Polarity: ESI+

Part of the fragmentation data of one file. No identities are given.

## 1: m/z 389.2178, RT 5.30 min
**Intense [50-100%]** 72.081; 177.054; 209.081
**Moderate [10-50%]** 85.029; 86.097; 107.049; 129.070; 131.050; 160.052; 173.060; 241.087; 372.190

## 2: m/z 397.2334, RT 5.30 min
**Intense [50-100%]** 379.222
**Moderate [10-50%]** 121.029; 160.052; 278.138

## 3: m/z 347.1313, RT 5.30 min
**Intense [50-100%]** 185.041
**Moderate [10-50%]** 81.034; 137.060

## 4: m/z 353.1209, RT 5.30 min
**Intense [50-100%]** 70.066; 83.086; 231.081; 260.083; 278.094; 293.117; 307.096
**Moderate [10-50%]** 55.055; 103.055; 124.052; 159.080; 161.059; 190.076; 207.082; 275.072

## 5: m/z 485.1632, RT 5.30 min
**Intense [50-100%]** 301.069
**Moderate [10-50%]** 163.038; 260.136; 288.131

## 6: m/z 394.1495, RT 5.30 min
**Intense [50-100%]** 70.065; 84.081

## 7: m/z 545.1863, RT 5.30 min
**Intense [50-100%]** 329.101; 407.134
**Moderate [10-50%]** 82.066; 146.081; 163.040; 191.033; 221.080; 271.097; 323.091; 377.123

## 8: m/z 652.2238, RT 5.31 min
**Intense [50-100%]** 71.050; 182.081
**Moderate [10-50%]** 145.029

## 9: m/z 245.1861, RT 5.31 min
**Intense [50-100%]** 86.097

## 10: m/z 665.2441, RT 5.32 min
**Intense [50-100%]** 84.081

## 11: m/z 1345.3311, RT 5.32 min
**Intense [50-100%]** 287.055
**Faint [0-10%]** 266.604

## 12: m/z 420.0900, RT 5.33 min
**Intense [50-100%]** 69.034; 154.026; 334.090
**Moderate [10-50%]** 110.071
